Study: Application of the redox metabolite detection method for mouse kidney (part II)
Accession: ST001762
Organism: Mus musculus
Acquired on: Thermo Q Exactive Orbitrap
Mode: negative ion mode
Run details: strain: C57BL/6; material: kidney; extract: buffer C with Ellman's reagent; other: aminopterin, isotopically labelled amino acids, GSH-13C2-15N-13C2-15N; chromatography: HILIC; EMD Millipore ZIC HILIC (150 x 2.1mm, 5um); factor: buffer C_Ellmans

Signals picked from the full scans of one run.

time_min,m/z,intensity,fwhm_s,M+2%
6.06,129.032,1.4e5,9,-
6.06,154.985,1.0e5,22,-
6.06,307.003,9.3e4,6,-
6.06,143.046,8.7e4,21,-
6.06,167.994,8.4e4,9,-
6.06,322.115,7.8e4,10,-
6.06,382.063,7.6e4,30,-
6.06,183.078,7.6e4,16,-
6.08,384.153,3.7e5,11,-
6.08,298.070,3.0e5,10,-
6.08,103.040,6.4e5,10,-
6.08,137.024,5.9e5,9,-
6.08,137.105,5.6e5,18,-
6.08,441.090,2.6e5,19,-
6.08,153.067,2.1e5,22,-
6.08,191.039,1.4e5,53,-
6.08,344.036,1.3e5,14,-
6.08,424.579,1.3e5,13,-
6.08,227.005,1.3e5,7,-
6.08,281.114,1.0e5,18,-
6.08,463.072,9.4e4,11,-
6.08,109.041,7.7e4,31,-
6.11,126.905,9.2e5,9,-
6.11,142.999,7.4e5,21,-
6.11,244.094,4.3e5,9,-
6.11,283.068,4.1e5,11,-
6.11,318.932,3.5e5,6,-
6.11,387.821,2.9e5,8,-
6.11,215.838,2.6e5,7,-
6.11,100.053,1.5e5,13,-
6.11,176.969,1.4e5,7,-
6.11,389.819,1.1e5,9,-
6.11,257.996,1.1e5,7,-
6.11,233.078,1.0e5,3,-
6.11,200.018,8.9e4,12,-
6.11,230.115,8.8e4,18,-
6.11,208.029,7.6e4,19,-
6.13,353.009,8.3e4,10,-
6.13,102.020,2.7e5,40,-
6.13,157.087,1.7e5,161,-
6.13,406.134,1.5e5,15,-
6.13,148.033,1.3e5,25,-
6.13,381.970,1.2e5,13,-
6.13,273.025,8.7e4,12,-
6.13,242.982,7.9e4,14,-
6.13,199.010,7.7e4,9,-
6.13,262.153,7.6e4,12,-
6.16,144.030,6.6e5,6,-
6.16,201.113,5.4e5,15,-
6.16,389.013,5.3e5,12,12
6.16,203.020,3.5e5,12,-
6.16,165.032,3.4e5,13,-
6.16,150.040,1.2e5,15,-
6.16,170.010,1.0e5,37,-
6.16,495.119,9.4e4,17,-
6.16,235.121,8.5e4,5,-
6.18,376.046,9.6e5,15,-
6.18,112.988,7.5e5,30,-
6.18,347.026,7.4e5,19,-
6.18,339.057,2.9e5,8,-
6.18,364.053,2.3e5,18,-
6.18,175.018,1.7e5,46,-
6.18,405.066,1.5e5,15,-
6.18,146.028,1.4e5,13,-
6.18,173.540,1.4e5,16,-
6.18,199.025,1.1e5,16,-
6.18,98.490,1.1e5,40,-
6.18,415.009,9.9e4,29,-
6.18,239.060,9.4e4,28,-
6.18,613.157,7.1e4,7,-
6.21,340.071,1.2e5,10,-
6.21,72.993,1.2e5,102,-
6.21,119.050,9.0e4,101,-
6.21,443.070,8.9e4,18,-
6.21,321.047,8.1e4,15,-
6.23,144.030,7.6e5,9,-
6.23,336.058,6.7e5,12,-
6.23,154.058,3.5e5,16,-
6.23,126.020,2.7e5,18,-
6.23,255.032,2.3e5,19,-
6.23,151.051,9.2e4,25,-
6.23,202.109,8.4e4,16,-
6.23,157.051,7.5e4,39,-
6.23,198.986,7.1e4,16,-
6.23,361.089,7.0e4,5,-
6.25,379.100,2.1e5,12,-
6.25,91.022,8.1e5,24,-
6.25,225.065,1.5e5,16,-
6.25,137.941,1.1e5,53,-
6.25,98.025,9.9e4,59,-
6.25,865.182,7.8e4,18,-
6.25,305.063,7.8e4,11,-
6.28,145.014,5.9e5,40,-
6.28,317.019,5.2e5,13,6
6.28,340.104,3.5e5,15,-
6.28,224.011,1.3e5,39,-
6.28,255.365,8.3e4,3,-
6.28,294.179,7.8e4,58,-
6.30,254.698,7.2e5,21,-
6.30,194.991,1.8e5,34,-
6.30,126.987,1.5e5,13,-
6.33,226.996,5.0e5,27,36
6.33,338.073,1.7e5,12,-
6.33,295.885,1.3e5,33,-
6.33,159.078,8.2e4,21,-
6.33,385.052,7.3e4,12,-
6.33,360.997,7.3e4,13,-
6.33,328.028,7.1e4,11,-
6.35,432.085,4.3e5,21,-
6.35,99.009,6.2e5,34,-
6.35,71.014,5.1e5,34,-
6.35,296.476,7.2e4,10,-
6.38,146.046,5.7e5,16,-
6.38,83.014,2.5e5,53,-
6.38,142.015,2.1e5,15,-
6.40,359.002,6.2e5,13,-
6.40,189.041,4.6e5,15,-
6.40,105.936,1.7e5,95,-
6.40,401.058,1.3e5,37,-
6.40,265.093,8.5e4,12,-
6.40,156.979,7.2e4,10,-
6.43,161.009,8.8e5,18,-
6.43,144.975,1.7e5,113,-
6.43,120.038,9.6e4,16,-
6.43,529.071,7.8e4,9,-
6.45,135.971,6.3e5,172,-
6.45,95.980,5.0e5,82,-
6.45,136.040,4.4e5,21,-
6.45,353.037,3.0e5,15,-
6.45,137.036,1.2e5,19,-
6.48,91.022,9.2e5,10,-
6.48,107.934,9.6e4,82,-
6.48,113.024,9.1e4,31,-
6.48,127.040,7.4e4,31,-
6.50,75.009,5.8e5,7,-
6.50,154.051,1.7e5,21,-
6.50,604.097,1.4e5,15,-
6.53,99.009,5.7e5,13,-
6.53,205.160,1.2e5,117,-
6.53,375.034,8.3e4,10,-
6.55,301.545,1.4e5,12,-
6.55,580.996,1.3e5,4,-
6.55,199.098,1.3e5,31,-
6.55,406.112,1.3e5,8,-
6.55,99.045,1.2e5,13,-
6.55,191.011,1.1e5,16,-
6.55,127.004,9.2e4,21,-
6.55,216.099,8.1e4,15,-
6.58,207.004,4.7e5,16,-
6.58,155.046,2.7e5,16,-
6.58,388.059,2.2e5,15,-
6.58,421.183,1.9e5,22,-
6.58,417.572,1.8e5,15,-
6.58,359.039,1.5e5,15,-
6.58,242.078,1.2e5,21,-
6.58,297.883,1.0e5,83,-
6.58,213.186,1.0e5,62,-
6.58,344.036,9.8e4,18,-
6.58,110.985,9.6e4,16,-
6.58,327.960,7.9e4,12,-
6.58,393.034,7.7e4,12,-
6.60,130.023,6.9e5,13,-
6.60,100.040,8.5e4,33,-
6.63,391.033,4.2e5,18,-
6.63,390.037,1.5e5,10,-
6.63,399.031,1.2e5,12,-
6.63,217.016,1.0e5,18,-
6.63,152.981,9.0e4,37,-
6.63,96.985,8.6e4,95,-
6.63,464.189,8.1e4,13,-
6.63,305.045,7.9e4,25,-
6.63,231.012,7.7e4,18,-
6.63,246.996,7.1e4,14,-
6.65,412.110,1.0e5,25,-
6.65,294.994,7.8e5,29,5
6.65,85.030,7.7e5,59,-
6.65,193.024,3.0e5,24,-
6.65,189.088,2.5e5,24,-
6.65,278.013,1.0e5,21,-
6.65,337.056,9.6e4,10,-
6.65,267.099,7.9e4,28,-
6.65,418.073,7.9e4,9,-
6.65,110.025,7.8e4,56,-
6.68,322.003,3.6e5,21,6
6.68,293.997,2.2e5,25,-
6.68,316.152,1.8e5,15,-
6.68,135.045,8.2e4,49,-
6.70,372.971,2.0e5,30,-
6.70,217.108,1.5e5,19,-
6.70,405.029,1.5e5,15,-
6.70,129.024,9.5e4,9,-
6.70,222.098,9.1e4,21,-
6.70,145.123,7.3e4,33,-
6.73,243.062,6.7e5,21,-
6.73,319.987,2.3e5,25,-
6.73,260.133,1.5e5,15,-
6.73,158.046,7.1e4,19,-
6.75,228.997,2.0e5,16,-
6.75,151.032,1.3e5,7,-
6.75,153.030,1.3e5,9,-
